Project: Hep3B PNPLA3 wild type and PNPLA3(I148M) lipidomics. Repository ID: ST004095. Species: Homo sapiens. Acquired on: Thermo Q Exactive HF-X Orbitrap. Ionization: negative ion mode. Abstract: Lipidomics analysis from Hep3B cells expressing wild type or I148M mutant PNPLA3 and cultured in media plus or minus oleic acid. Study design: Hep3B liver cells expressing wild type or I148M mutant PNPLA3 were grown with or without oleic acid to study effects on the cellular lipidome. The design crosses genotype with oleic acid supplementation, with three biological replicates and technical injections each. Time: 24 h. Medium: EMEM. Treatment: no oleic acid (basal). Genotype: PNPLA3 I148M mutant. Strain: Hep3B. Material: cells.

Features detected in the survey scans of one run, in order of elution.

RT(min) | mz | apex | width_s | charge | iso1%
10.22 | 1495.973 | 9.1e4 | 5 | - | -
10.22 | 551.479 | 8.1e4 | 17 | - | -
10.22 | 483.441 | 7.3e4 | 34 | - | -
10.22 | 482.336 | 6.3e4 | 7 | - | -
10.23 | 785.518 | 2.0e5 | 9 | - | -
10.23 | 1485.015 | 8.7e4 | 5 | 1 | 111
10.25 | 1492.038 | 1.2e5 | 10 | 1 | 67
10.26 | 1500.005 | 2.7e5 | 7 | 1 | 87
10.26 | 271.228 | 8.3e4 | 5 | - | -
10.26 | 1480.034 | 7.9e4 | 6 | - | -
10.26 | 815.562 | 6.5e4 | 6 | - | -
10.28 | 1543.060 | 2.7e5 | 9 | 1 | 51
10.28 | 241.996 | 1.1e5 | 14 | - | -
10.28 | 1195.730 | 9.0e4 | 5 | - | -
10.29 | 344.979 | 8.8e4 | 39 | - | -
10.29 | 729.645 | 6.9e4 | 5 | - | -
10.31 | 815.507 | 2.3e5 | 11 | - | -
10.31 | 214.411 | 2.3e5 | 12 | - | -
10.31 | 816.655 | 1.3e5 | 14 | - | -
10.31 | 294.179 | 1.0e5 | 14 | - | -
10.31 | 1448.126 | 9.4e4 | 4 | - | -
10.31 | 730.581 | 9.2e4 | 10 | - | -
10.31 | 297.162 | 7.8e4 | 33 | - | -
10.31 | 481.462 | 7.7e4 | 4 | - | -
10.32 | 892.466 | 2.6e5 | 7 | - | -
10.32 | 762.906 | 1.4e5 | 5 | - | -
10.32 | 785.532 | 1.4e5 | 9 | - | -
10.32 | 1511.032 | 1.3e5 | 9 | 1 | 85
10.32 | 694.482 | 1.1e5 | 5 | - | -
10.32 | 1458.149 | 8.8e4 | 9 | - | -
10.34 | 1526.021 | 2.8e5 | 6 | 1 | 82
10.34 | 727.600 | 1.7e5 | 12 | - | -
10.34 | 756.408 | 1.5e5 | 6 | - | -
10.34 | 768.682 | 1.5e5 | 6 | - | -
10.35 | 898.482 | 2.6e5 | 8 | 1 | 59
10.35 | 1537.045 | 1.7e5 | 12 | 1 | 75
10.35 | 735.581 | 1.6e5 | 22 | - | -
10.35 | 966.470 | 1.4e5 | 5 | - | -
10.35 | 1519.053 | 8.8e4 | 16 | - | -
10.35 | 960.453 | 8.2e4 | 5 | - | -
10.35 | 743.633 | 7.3e4 | 14 | - | -
10.37 | 868.532 | 1.8e5 | 19 | 1 | 77
10.37 | 280.983 | 7.8e4 | 12 | - | -
10.38 | 815.651 | 2.4e5 | 14 | - | -
10.38 | 508.473 | 1.9e5 | 7 | - | -
10.38 | 910.555 | 1.7e5 | 10 | 1 | 36
10.38 | 571.469 | 1.6e5 | 6 | 1 | 33
10.38 | 951.522 | 1.3e5 | 7 | - | -
10.38 | 846.531 | 9.9e4 | 8 | - | -
10.38 | 816.607 | 9.2e4 | 15 | - | -
10.38 | 544.450 | 8.6e4 | 8 | - | -
10.38 | 681.615 | 8.4e4 | 19 | - | -
10.38 | 839.612 | 6.7e4 | 10 | - | -
10.40 | 740.517 | 2.4e5 | 11 | - | -
10.40 | 714.553 | 1.9e5 | 8 | 1 | 63
10.40 | 777.544 | 1.9e5 | 20 | - | -
10.40 | 1459.153 | 1.3e5 | 7 | - | -
10.40 | 744.596 | 6.9e4 | 9 | - | -
10.40 | 977.497 | 6.7e4 | 7 | - | -
10.40 | 792.481 | 4.7e4 | 3 | - | -
10.41 | 903.492 | 1.3e5 | 11 | - | -
10.41 | 823.624 | 1.2e5 | 13 | - | -
10.41 | 1548.071 | 1.0e5 | 9 | 1 | 67
10.41 | 796.515 | 8.9e4 | 10 | - | -
10.41 | 780.480 | 8.1e4 | 5 | - | -
10.42 | 909.508 | 2.0e5 | 11 | 1 | 59
10.42 | 860.610 | 1.7e5 | 7 | - | -
10.42 | 856.533 | 1.1e5 | 15 | - | -
10.42 | 329.033 | 1.1e5 | 9 | - | -
10.42 | 829.550 | 1.0e5 | 7 | - | -
10.42 | 953.535 | 9.9e4 | 9 | - | -
10.42 | 299.919 | 9.6e4 | 19 | - | -
10.42 | 926.593 | 6.0e4 | 4 | - | -
10.44 | 1094.685 | 1.6e5 | 8 | - | -
10.44 | 773.933 | 1.0e5 | 9 | 1 | 57
10.44 | 728.524 | 9.7e4 | 26 | - | -
10.44 | 773.154 | 7.9e4 | 7 | - | -
10.44 | 791.613 | 4.9e4 | 7 | - | -
10.46 | 909.552 | 3.0e5 | 10 | - | -
10.46 | 803.554 | 1.9e5 | 24 | - | -
10.46 | 859.584 | 1.2e5 | 24 | - | -
10.46 | 715.510 | 6.2e4 | 7 | - | -
10.47 | 794.556 | 3.2e5 | 11 | 1 | 40
10.47 | 226.978 | 2.4e5 | 10 | - | -
10.47 | 849.566 | 2.4e5 | 13 | - | -
10.47 | 271.016 | 9.2e4 | 7 | - | -
10.47 | 904.494 | 7.8e4 | 7 | - | -
10.47 | 715.613 | 7.2e4 | 9 | - | -
10.47 | 971.479 | 6.9e4 | 5 | - | -
10.48 | 242.943 | 1.0e5 | 20 | - | -
10.48 | 796.592 | 8.2e4 | 20 | - | -
10.48 | 720.495 | 7.7e4 | 11 | - | -
10.50 | 773.600 | 1.5e5 | 10 | - | -
10.50 | 818.495 | 8.8e4 | 7 | - | -
10.50 | 344.979 | 8.2e4 | 4 | - | -
10.51 | 843.526 | 1.1e5 | 11 | - | -
10.51 | 779.843 | 8.4e4 | 9 | - | -
10.51 | 902.593 | 4.8e4 | 4 | - | -
10.53 | 1476.100 | 2.4e5 | 7 | 1 | 123
10.53 | 707.487 | 1.8e5 | 6 | 1 | 54
